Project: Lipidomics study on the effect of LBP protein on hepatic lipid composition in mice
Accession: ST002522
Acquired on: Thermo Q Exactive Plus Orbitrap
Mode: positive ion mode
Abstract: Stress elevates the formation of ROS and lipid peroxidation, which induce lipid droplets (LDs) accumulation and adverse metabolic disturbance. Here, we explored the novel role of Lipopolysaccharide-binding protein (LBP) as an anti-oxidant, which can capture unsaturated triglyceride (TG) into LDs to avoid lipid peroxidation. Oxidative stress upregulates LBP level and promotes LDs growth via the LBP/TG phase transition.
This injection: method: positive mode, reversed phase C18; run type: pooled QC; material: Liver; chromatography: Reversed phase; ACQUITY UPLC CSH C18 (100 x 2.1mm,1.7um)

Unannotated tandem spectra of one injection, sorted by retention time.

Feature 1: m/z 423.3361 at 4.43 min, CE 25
[185.1068,32]
[423.3357,999]

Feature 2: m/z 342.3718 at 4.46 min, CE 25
[83.0860,43]
[97.1015,56]
[324.3614,999]
[342.3734,266]

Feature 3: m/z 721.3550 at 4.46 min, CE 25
[80.1481,32]
[180.3296,11]
[721.3541,999]

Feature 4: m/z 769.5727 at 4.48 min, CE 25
[329.2417,35]
[429.2743,8]
[463.3193,29]
[503.3091,8]
[769.5722,999]

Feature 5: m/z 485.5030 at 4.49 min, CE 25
[228.2316,73]
[256.2626,999]
[284.2940,77]
[485.5027,253]

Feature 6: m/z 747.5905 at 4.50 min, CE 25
[83.0632,34]
[83.0696,7]
[186.8884,12]
[186.9098,5]
[407.2930,21]
[481.3290,19]
[747.5906,999]

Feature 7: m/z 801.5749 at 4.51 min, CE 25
[102.1278,296]
[103.1312,44]
[184.0729,316]
[323.2245,228]
[341.2351,939]
[359.2458,359]
[364.2515,74]
[383.2813,37]
[397.2616,431]
[415.2719,246]
[438.2873,42]
[443.2669,999]
[484.2932,56]
[663.5239,130]
[681.5325,217]

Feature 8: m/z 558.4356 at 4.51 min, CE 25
[104.1074,34]
[256.2628,432]
[378.2870,33]
[378.7902,56]
[379.2920,25]
[499.3150,57]
[558.4362,999]

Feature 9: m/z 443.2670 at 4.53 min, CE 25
[323.2242,218]
[341.2353,999]
[359.2458,355]
[364.2507,101]
[382.2621,38]
[383.2823,39]
[397.2616,156]
[415.2728,36]
[443.2678,209]

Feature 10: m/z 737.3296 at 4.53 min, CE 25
[81.9232,34]
[110.9269,11]
[126.0217,12]
[163.9776,10]
[184.0732,24]
[301.2435,28]
[336.2410,13]
[719.5587,45]
[737.3290,999]

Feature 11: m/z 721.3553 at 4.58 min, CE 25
[184.0734,15]
[226.8818,6]
[301.2189,12]
[721.3547,999]

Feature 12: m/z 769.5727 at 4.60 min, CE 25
[329.2415,33]
[429.2755,9]
[463.3199,27]
[503.3110,8]
[769.5721,999]

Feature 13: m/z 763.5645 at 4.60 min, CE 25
[168.0145,12]
[184.0730,95]
[185.0768,18]
[190.8828,20]
[301.2115,24]
[301.2485,25]
[333.1242,12]
[745.5729,17]
[763.5663,999]

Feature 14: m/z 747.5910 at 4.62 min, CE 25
[83.0631,32]
[83.0694,8]
[186.8882,11]
[186.9097,5]
[407.2934,17]
[481.3296,18]
[747.5906,999]

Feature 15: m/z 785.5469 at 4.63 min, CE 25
[86.0964,11]
[89.8920,7]
[156.9035,7]
[165.0963,7]
[174.1558,8]
[179.0129,7]
[184.0726,110]
[185.0765,17]
[230.2245,14]
[445.2514,12]
[785.5460,999]

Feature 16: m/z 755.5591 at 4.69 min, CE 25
[126.0218,836]
[159.1165,39]
[161.1319,34]
[184.0731,34]
[208.0629,43]
[319.2411,112]
[337.2515,328]
[355.2621,276]
[462.2663,606]
[480.2767,999]
[498.2865,47]
[755.5620,69]

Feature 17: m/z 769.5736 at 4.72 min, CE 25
[184.0735,11]
[301.2178,15]
[329.2414,32]
[341.3044,8]
[342.3080,6]
[429.2760,10]
[463.3202,25]
[503.3121,10]
[628.5361,34]
[769.5738,999]

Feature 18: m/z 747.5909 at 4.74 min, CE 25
[83.0633,35]
[184.0737,8]
[186.8887,9]
[407.2946,20]
[481.3320,20]
[747.5915,999]

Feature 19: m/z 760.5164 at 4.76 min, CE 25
[148.0035,999]
[184.0728,654]
[185.0767,31]
[395.2540,77]
[484.2480,105]
[502.2588,528]
[520.2687,204]

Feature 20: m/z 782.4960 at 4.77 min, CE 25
[86.0968,46]
[86.9414,30]
[126.0217,58]
[146.9814,45]
[184.0729,635]
[463.2690,24]
[480.2763,36]
[481.2787,46]
[599.5035,49]
[723.4937,30]
[782.4926,999]

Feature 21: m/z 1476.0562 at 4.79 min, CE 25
[126.0217,513]
[319.2409,63]
[337.2513,230]
[355.2620,179]
[462.2660,502]
[480.2765,999]
[498.2871,68]

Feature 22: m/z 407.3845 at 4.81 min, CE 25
[101.8503,6]
[301.2188,6]
[351.3189,14]
[361.3271,8]
[407.3843,999]

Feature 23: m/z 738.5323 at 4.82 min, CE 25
[118.1226,61]
[126.0218,999]
[159.1163,60]
[161.1318,49]
[199.1479,33]
[208.0637,62]
[319.2410,127]
[337.2515,371]
[355.2621,291]
[462.2662,471]
[480.2767,658]

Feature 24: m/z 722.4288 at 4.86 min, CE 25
[102.1278,999]

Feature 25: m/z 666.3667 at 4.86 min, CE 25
[223.0511,35]
[271.2047,38]
[279.1136,56]
[335.1758,63]
[433.1526,54]
[453.1212,58]
[509.1838,236]
[565.2460,127]
[621.3089,999]

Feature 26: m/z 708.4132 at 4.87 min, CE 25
[88.1123,999]

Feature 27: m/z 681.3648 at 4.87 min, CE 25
[75.0309,71]
[81.0155,62]
[89.8705,77]
[104.9590,63]
[112.1128,63]
[228.8360,86]
[414.9548,73]
[495.2667,130]
[496.2673,234]
[509.1835,150]
[510.1820,118]
[551.3270,90]
[552.3282,271]
[565.2471,99]
[566.2489,74]
[608.3924,253]
[621.3072,143]
[622.3141,999]
[664.4539,206]

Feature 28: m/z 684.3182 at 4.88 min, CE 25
[359.0275,55]
[429.0847,39]
[643.2913,999]

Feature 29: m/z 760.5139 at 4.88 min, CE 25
[140.0679,34]
[148.0035,999]
[184.0729,526]
[395.2544,78]
[484.2482,119]
[502.2584,524]
[520.2689,247]

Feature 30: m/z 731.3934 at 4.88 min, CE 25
[111.0917,999]
[184.0731,33]

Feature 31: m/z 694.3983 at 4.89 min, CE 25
[102.1287,158]
[158.1735,168]
[229.9666,250]
[334.0160,169]
[335.1737,245]
[474.1483,186]
[509.1811,166]
[541.0740,150]
[621.3097,999]

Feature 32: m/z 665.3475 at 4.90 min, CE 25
[111.8951,95]
[227.1665,221]
[278.2306,98]
[301.2055,111]
[301.2401,142]
[496.2679,258]
[497.2698,376]
[509.1851,225]
[553.3333,179]
[566.2388,107]
[609.3925,225]
[621.3093,999]
[622.3123,621]

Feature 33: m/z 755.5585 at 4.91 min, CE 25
[126.0218,728]
[159.1163,41]
[161.1321,39]
[319.2404,101]
[337.2515,295]
[355.2616,246]
[462.2660,561]
[480.2765,999]
[498.2864,55]

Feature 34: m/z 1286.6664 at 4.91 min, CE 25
[335.1767,52]
[509.1834,142]
[565.2469,88]
[621.3089,999]
[666.3679,112]

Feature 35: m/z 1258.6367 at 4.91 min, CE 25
[215.1433,33]
[223.0509,35]
[271.2047,73]
[279.1135,67]
[335.1758,110]
[453.1212,67]
[509.1837,406]
[565.2457,282]
[621.3090,999]

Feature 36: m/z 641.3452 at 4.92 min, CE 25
[224.0558,68]
[271.2059,63]
[272.2066,83]
[273.2136,73]
[280.1175,74]
[301.2335,115]
[336.1784,92]
[337.1815,64]
[454.1262,84]
[455.1266,134]
[456.1299,123]
[510.1874,88]
[511.1889,489]
[512.1927,662]
[567.2508,166]
[568.2539,469]
[595.4304,145]
[623.3001,59]
[624.2096,74]
[624.3174,999]

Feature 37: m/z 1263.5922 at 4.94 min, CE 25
[643.2906,999]
[684.3174,41]

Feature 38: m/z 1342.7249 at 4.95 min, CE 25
[102.1279,999]
[120.0808,40]
[226.7527,39]
[301.2294,44]
[307.1110,33]
[454.1803,37]

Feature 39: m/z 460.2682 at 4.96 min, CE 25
[119.0855,999]
[135.0802,247]
[281.1374,48]
[301.2390,58]
[415.2102,48]
[425.3250,37]

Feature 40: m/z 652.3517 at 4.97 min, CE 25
[279.1125,47]
[301.2370,56]
[335.1759,85]
[433.1500,49]
[453.1205,70]
[509.1856,242]
[565.2469,130]
[621.1930,41]
[621.3096,999]

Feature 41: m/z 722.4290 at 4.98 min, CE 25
[102.1279,999]

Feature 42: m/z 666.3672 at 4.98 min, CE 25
[223.0513,37]
[271.2054,39]
[279.1137,44]
[335.1762,55]
[433.1537,40]
[453.1218,54]
[509.1842,209]
[565.2460,122]
[621.3093,999]

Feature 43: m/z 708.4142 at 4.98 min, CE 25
[88.1124,999]

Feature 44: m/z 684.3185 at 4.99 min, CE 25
[227.2242,32]
[239.0938,31]
[355.0666,35]
[359.0251,66]
[429.0851,34]
[643.2905,999]
[684.3135,38]

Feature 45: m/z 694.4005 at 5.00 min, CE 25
[82.8986,133]
[110.9367,148]
[136.1738,137]
[172.9772,131]
[238.8758,160]
[301.2228,270]
[338.8467,142]
[509.1820,209]
[565.2430,199]
[587.3831,149]
[621.3083,999]

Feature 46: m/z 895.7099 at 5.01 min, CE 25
[93.9242,277]
[95.8962,308]
[184.0732,824]
[226.9011,999]
[261.1574,347]
[301.2277,694]
[361.8849,352]
[379.0876,317]
[598.4934,378]

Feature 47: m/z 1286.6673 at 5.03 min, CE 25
[271.2044,32]
[335.1762,41]
[509.1802,124]
[565.2465,103]
[621.3097,999]
[666.3668,116]

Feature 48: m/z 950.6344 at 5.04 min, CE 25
[203.1054,33]
[221.1162,47]
[259.1685,999]
[301.2298,52]
[527.2967,32]
[543.2913,42]
[599.3524,44]
[691.3480,52]
[709.3533,37]

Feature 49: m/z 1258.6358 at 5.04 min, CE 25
[201.2001,31]
[204.1531,36]
[215.1421,43]
[223.0497,43]
[271.2052,68]
[279.1144,87]
[301.2147,100]
[335.1759,127]
[453.1237,84]
[509.1835,466]
[565.2456,338]
[621.3101,999]
[656.9995,33]
[1110.9860,37]
[1240.3087,37]

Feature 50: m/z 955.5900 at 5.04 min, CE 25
[184.0738,14]
[238.8869,11]
[677.4045,15]
[683.2056,6]
[703.4166,13]
[789.0101,5]
[919.9964,6]
[955.5862,999]

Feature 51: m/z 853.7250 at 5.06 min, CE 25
[86.0965,18]
[94.8560,26]
[94.8619,16]
[184.0725,110]
[301.2155,53]
[440.1654,18]
[454.3360,16]
[573.4908,37]
[575.5023,48]
[579.5309,26]
[597.4838,108]
[660.4415,17]
[670.4883,18]
[853.7235,999]
